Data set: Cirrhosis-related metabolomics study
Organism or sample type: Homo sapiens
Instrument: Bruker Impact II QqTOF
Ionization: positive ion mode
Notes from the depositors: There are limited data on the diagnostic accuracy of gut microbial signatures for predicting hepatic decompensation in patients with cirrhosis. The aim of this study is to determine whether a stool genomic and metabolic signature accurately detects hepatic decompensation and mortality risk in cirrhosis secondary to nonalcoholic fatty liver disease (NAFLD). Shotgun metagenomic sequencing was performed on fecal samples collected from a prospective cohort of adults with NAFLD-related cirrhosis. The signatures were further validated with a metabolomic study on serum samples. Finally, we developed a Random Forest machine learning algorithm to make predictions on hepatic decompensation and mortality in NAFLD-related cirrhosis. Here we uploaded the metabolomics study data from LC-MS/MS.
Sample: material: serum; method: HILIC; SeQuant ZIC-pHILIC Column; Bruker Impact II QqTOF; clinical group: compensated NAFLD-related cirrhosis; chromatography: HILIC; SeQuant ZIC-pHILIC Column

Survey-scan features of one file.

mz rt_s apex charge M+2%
116.986 1322 6.4e2 - -
305.966 1322 4.9e2 - -
163.018 1327 8.6e2 - -
315.232 1327 9.4e2 - -
195.017 1330 4.5e2 - -
116.986 1330 7.0e2 - -
125.070 1330 4.6e2 - -
132.102 1331 5.5e2 - -
128.071 1331 3.9e2 - -
237.063 1332 5.5e2 - -
246.207 1333 4.6e2 - -
82.027 1334 4.7e2 - -
173.985 1335 4.6e2 - -
125.071 1335 5.6e2 - -
305.969 1336 5.6e2 - -
177.006 1336 6.8e2 - -
235.048 1337 6.4e2 - -
140.069 1337 4.6e2 - -
329.211 1339 6.9e2 - -
82.027 1340 8.0e2 - -
305.966 1342 5.8e2 - -
116.986 1345 6.8e2 - -
125.071 1347 5.1e2 - -
143.054 1350 5.8e2 - -
237.064 1351 4.6e2 - -
173.984 1351 5.6e2 - -
82.027 1352 8.5e2 - -
305.967 1353 8.0e2 - -
235.049 1360 5.4e2 - -
177.007 1360 7.7e2 - -
116.986 1361 6.4e2 - -
305.967 1363 4.8e2 - -
143.055 1364 5.8e2 - -
237.063 1365 4.3e2 - -
143.054 1369 5.2e2 - -
125.071 1369 5.2e2 - -
219.052 1369 4.7e2 - -
116.986 1370 5.8e2 - -
237.065 1371 5.3e2 - -
173.985 1371 4.1e2 - -
329.212 1372 6.1e2 - -
217.038 1373 9.2e2 - -
163.018 1373 8.5e2 - -
140.068 1374 6.6e2 - -
132.103 1375 4.1e2 - -
305.967 1376 6.0e2 - -
125.071 1376 4.6e2 - -
177.007 1384 6.2e2 - -
143.054 1386 4.8e2 - -
147.112 1386 4.2e2 - -
305.967 1386 6.3e2 - -
163.018 1387 8.0e2 - -
73.065 1391 5.8e2 - -
173.986 1391 5.4e2 - -
237.065 1391 3.9e2 - -
82.027 1392 6.6e2 - -
235.049 1393 6.4e2 - -
329.212 1394 7.2e2 - -
155.974 1394 8.1e2 - -
125.071 1395 4.9e2 - -
305.967 1396 5.4e2 - -
219.054 1396 6.2e2 - -
82.027 1397 6.7e2 - -
177.007 1398 7.6e2 - -
131.118 1398 4.5e2 - -
158.996 1399 9.3e2 - -
329.214 1403 6.8e2 - -
329.208 1405 5.2e2 - -
311.201 1405 1.4e3 - -
235.048 1406 5.1e2 - -
177.007 1406 7.6e2 - -
128.071 1407 3.7e2 - -
217.038 1408 9.1e2 - -
125.071 1408 5.8e2 - -
177.008 1412 7.5e2 - -
125.071 1414 4.7e2 - -
132.102 1415 5.5e2 - -
205.064 1417 6.4e2 - -
219.053 1417 5.6e2 - -
235.048 1417 5.3e2 - -
305.966 1417 4.6e2 - -
173.984 1421 5.1e2 - -
329.212 1422 7.3e2 - -
116.986 1422 5.2e2 - -
235.048 1424 4.7e2 - -
128.071 1425 5.7e2 - -
305.967 1425 5.1e2 - -
73.065 1426 5.2e2 - -
315.232 1426 1.1e3 - -
82.027 1429 8.2e2 - -
205.066 1431 4.7e2 - -
237.064 1431 4.9e2 - -
125.071 1432 6.0e2 - -
329.212 1433 7.1e2 - -
81.031 1436 8.8e2 - -
173.985 1437 4.8e2 - -
235.048 1440 5.6e2 - -
143.054 1440 7.2e2 - -
329.212 1440 7.1e2 - -
177.008 1440 6.6e2 - -
81.031 1441 4.6e2 - -
125.071 1442 4.9e2 - -
82.027 1444 6.2e2 - -
143.053 1444 5.4e2 - -
305.967 1444 4.9e2 - -
217.038 1445 8.2e2 - -
116.986 1446 4.9e2 - -
163.018 1446 9.4e2 - -
81.031 1447 5.5e2 - -
329.209 1447 6.7e2 - -
82.027 1450 5.9e2 - -
128.070 1450 6.0e2 - -
305.967 1452 5.3e2 - -
235.049 1452 5.5e2 - -
329.212 1455 8.0e2 - -
81.031 1455 8.8e2 - -
177.007 1458 6.4e2 - -
125.071 1459 5.7e2 - -
81.031 1460 7.0e2 - -
128.072 1462 4.0e2 - -
157.017 1463 1.0e3 - -
162.034 1464 3.9e2 - -
219.053 1465 3.9e2 - -
175.028 1466 7.6e2 - -
329.211 1473 8.7e2 - -
217.038 1474 8.0e2 - -
177.007 1474 5.6e2 - -
82.027 1478 7.6e2 - -
116.986 1479 5.7e2 - -
128.070 1479 4.8e2 - -
219.052 1479 4.7e2 - -
155.974 1481 6.6e2 - -
203.076 1481 4.4e2 - -
163.018 1481 8.6e2 - -
104.993 1481 9.5e2 - -
177.006 1482 6.2e2 - -
159.050 1482 4.4e2 - -
217.037 1483 8.0e2 - -
123.055 1483 4.1e2 - -
217.040 1485 5.4e2 - -
235.049 1486 4.0e2 - -
116.986 1486 5.5e2 - -
155.974 1486 6.3e2 - -
203.076 1488 5.4e2 - -
219.055 1488 5.1e2 - -
104.993 1489 9.5e2 - -
305.967 1489 5.4e2 - -
123.056 1490 4.5e2 - -
329.209 1491 7.5e2 - -
217.038 1491 7.5e2 - -
221.088 1491 5.1e2 - -
128.070 1491 4.4e2 - -
203.076 1495 5.0e2 - -
221.086 1495 4.9e2 - -
155.974 1495 7.1e2 - -
125.071 1495 4.5e2 - -
157.017 1497 1.1e3 - -
315.232 1499 1.2e3 - -
159.049 1499 4.5e2 - -
305.968 1500 3.9e2 - -
132.102 1501 4.7e2 - -
81.032 1502 6.5e2 - -
221.086 1502 6.7e2 - -
177.007 1502 6.1e2 - -
162.033 1503 5.0e2 - -
125.071 1506 5.1e2 - -
128.071 1508 4.2e2 - -
203.077 1508 5.9e2 - -
177.007 1508 6.6e2 - -
235.048 1509 5.0e2 - -
219.054 1511 5.3e2 - -
329.212 1513 8.5e2 - -
158.996 1513 6.5e2 - -
163.018 1514 8.1e2 - -
82.027 1515 1.0e3 - -
159.050 1519 7.3e2 - -
81.031 1519 8.5e2 - -
162.034 1519 4.0e2 - -
217.037 1519 7.2e2 - -
158.996 1522 7.3e2 - -
177.007 1522 5.6e2 - -
141.040 1522 5.6e2 - -
217.039 1525 7.9e2 - -
104.993 1525 5.5e2 - -
235.049 1525 5.4e2 - -
221.087 1527 7.8e2 - -
201.060 1527 5.2e2 - -
163.018 1530 6.9e2 - -
305.967 1530 4.6e2 - -
329.212 1532 8.6e2 - -
116.985 1532 5.4e2 - -
104.993 1533 6.3e2 - -
141.039 1533 5.5e2 - -
203.077 1536 6.4e2 - -
155.974 1538 8.4e2 - -
329.211 1538 8.1e2 - -
163.018 1538 6.3e2 - -
104.992 1539 6.4e2 - -
201.062 1539 6.2e2 - -
175.028 1539 8.2e2 - -
82.027 1539 6.7e2 - -
217.038 1539 6.4e2 - -
221.088 1539 6.2e2 - -
203.074 1541 4.9e2 - -
128.071 1542 5.4e2 - -
173.985 1543 4.4e2 - -
141.040 1544 4.5e2 - -
104.993 1544 7.7e2 - -
217.039 1544 5.5e2 - -
81.032 1545 8.7e2 - -
73.065 1546 5.2e2 - -
175.028 1546 6.1e2 - -
219.071 1546 4.8e2 - -
177.007 1547 7.3e2 - -
163.018 1548 6.9e2 - -
82.027 1549 6.4e2 - -
311.201 1550 1.3e3 - -
173.984 1550 6.2e2 - -
155.975 1552 6.6e2 - -
219.052 1552 4.0e2 - -
141.040 1553 5.8e2 - -
177.007 1554 4.5e2 - -
201.061 1554 7.1e2 - -
125.071 1557 4.9e2 - -
219.073 1557 5.2e2 - -
141.039 1558 5.7e2 - -
158.996 1559 7.8e2 - -
155.974 1559 8.2e2 - -
82.027 1560 6.6e2 - -
116.986 1561 6.0e2 - -
201.060 1562 6.8e2 - -
81.031 1562 6.7e2 - -
177.007 1565 5.5e2 - -
235.050 1565 6.2e2 - -
175.028 1566 8.4e2 - -
116.986 1569 6.5e2 - -
163.019 1569 7.4e2 - -
125.071 1569 5.5e2 - -
128.071 1569 4.7e2 - -
141.040 1570 6.3e2 - -
81.031 1571 4.6e2 - -
175.028 1571 7.7e2 - -
162.034 1572 4.5e2 - -
104.993 1572 5.8e2 - -
329.211 1573 6.1e2 - -
128.071 1574 5.3e2 - -
217.038 1575 7.5e2 - -
163.019 1575 7.1e2 - -
81.031 1577 7.9e2 - -
128.071 1579 4.7e2 - -
82.027 1581 7.5e2 - -
219.071 1582 5.9e2 - -
175.025 1583 4.6e2 - -
221.087 1583 1.1e3 - -
329.213 1585 6.9e2 - -
235.048 1586 3.7e2 - -
125.071 1587 6.1e2 - -
201.096 1587 4.4e2 - -
175.028 1587 6.8e2 - -
163.018 1588 5.2e2 - -
201.061 1588 7.3e2 - -
219.055 1589 7.2e2 - -
158.997 1590 6.8e2 - -
104.993 1591 7.4e2 - -
161.031 1591 4.7e2 - -
82.027 1592 6.3e2 - -
175.028 1593 8.4e2 - -
163.018 1593 7.3e2 - -
201.061 1594 8.0e2 - -
177.007 1596 6.9e2 - -
329.210 1597 7.7e2 - -
159.052 1597 1.0e3 - -
203.076 1599 1.1e3 - -
162.034 1600 4.9e2 - -
173.987 1601 5.1e2 - -
82.027 1601 5.8e2 - -
125.071 1602 6.3e2 - -
161.065 1602 5.5e2 - -
158.996 1602 7.5e2 - -
219.053 1607 4.9e2 - -
163.018 1607 8.4e2 - -
82.027 1607 5.2e2 - -
219.071 1608 6.6e2 - -
162.033 1609 4.8e2 - -
73.065 1610 5.1e2 - -
217.038 1610 8.4e2 - -
177.007 1611 6.3e2 - -
201.061 1612 1.1e3 - -
82.027 1612 6.4e2 - -
173.985 1613 5.0e2 - -
329.212 1614 6.9e2 - -
219.072 1617 5.7e2 - -
177.062 1617 3.9e2 - -
161.030 1618 4.2e2 - -
201.097 1619 5.9e2 - -
143.054 1619 1.4e3 - -
125.071 1620 5.7e2 - -
81.032 1622 6.3e2 - -
163.019 1622 8.6e2 - -
158.997 1622 6.5e2 - -
82.026 1622 5.5e2 - -
219.072 1623 8.9e2 - -
177.007 1623 6.7e2 - -
329.211 1623 6.3e2 - -
116.987 1623 5.0e2 - -
161.030 1625 7.6e2 - -
177.062 1627 5.0e2 - -
201.060 1627 7.2e2 - -
104.993 1627 5.5e2 - -
177.006 1628 5.8e2 - -
81.031 1628 6.9e2 - -
203.074 1629 8.7e2 - -
311.201 1630 1.3e3 - -
329.212 1630 7.3e2 - -
203.076 1631 9.6e2 - -
125.071 1632 5.3e2 - -
173.985 1633 5.3e2 - -
235.050 1633 4.5e2 - -
163.018 1635 6.4e2 - -
158.996 1635 6.0e2 - -
116.987 1635 5.8e2 - -
201.095 1635 4.8e2 - -
219.072 1635 7.4e2 - -
104.993 1637 6.5e2 - -
82.027 1637 5.9e2 - -
177.007 1637 5.3e2 - -
131.117 1637 3.8e2 - -
155.974 1638 7.6e2 - -
172.133 1638 6.1e2 - -
125.072 1638 6.8e2 - -
141.040 1640 7.2e2 - -
393.239 1641 7.3e2 - -
454.290 1641 4.8e2 - -
81.032 1642 5.9e2 - -
175.029 1643 5.5e2 - -
159.050 1644 1.1e3 - -
203.077 1645 8.3e2 - -
73.065 1647 5.8e2 - -
476.278 1649 6.0e2 - -
149.023 1650 1.3e3 - -
109.101 1650 8.9e2 - -
313.144 1650 8.6e2 - -
663.450 1650 6.8e2 - -
221.118 1650 4.7e2 - -
177.055 1651 1.2e3 - -
172.134 1651 1.1e3 - -
681.485 1651 8.5e2 - -
194.115 1651 6.5e2 - -
200.165 1651 1.7e3 - -
155.107 1651 7.2e2 - -
111.081 1652 4.4e2 - -
193.158 1653 5.3e2 - -
114.092 1653 3.5e2 - -
415.214 1653 6.0e2 - -
294.208 1653 3.9e2 - -
329.005 1654 7.5e2 - -
82.027 1654 6.4e2 - -
205.086 1654 5.9e2 - -
95.086 1655 6.8e2 - -
155.974 1655 6.5e2 - -
183.138 1655 5.9e2 - -
229.200 1655 1.0e3 - -
417.241 1655 7.0e2 - -
131.118 1656 5.5e2 - -
211.095 1658 5.7e2 - -
315.232 1658 7.7e2 - -
171.101 1658 5.3e2 - -
476.275 1659 7.9e2 - -
73.065 1659 6.3e2 - -
251.182 1660 5.8e2 - -
329.210 1662 4.8e2 - -
131.118 1662 4.3e2 - -
222.146 1662 4.5e2 - -
459.252 1663 6.3e2 - -
193.158 1663 5.0e2 - -
109.101 1663 4.0e2 - -
313.143 1664 9.3e2 - -
476.281 1664 7.2e2 - -
338.342 1664 1.3e3 - -
214.181 1665 4.9e2 - -
132.103 1666 5.0e2 - -
125.072 1666 4.7e2 - -
272.969 1667 4.2e2 - -
155.107 1668 5.5e2 - -
433.236 1668 6.9e2 - -
244.191 1669 7.1e2 - -
415.216 1669 5.4e2 - -
476.281 1671 5.9e2 - -
459.251 1672 8.1e2 - -
193.158 1673 6.4e2 - -
329.005 1673 6.1e2 - -
205.086 1673 6.8e2 - -
131.118 1674 5.7e2 - -
496.339 1675 6.1e2 - -
457.231 1676 3.6e2 - -
294.952 1676 5.2e2 - -
663.464 1677 4.2e2 - -
452.278 1679 1.8e3 - -
311.201 1679 8.1e2 - -
229.199 1679 1.2e3 - -
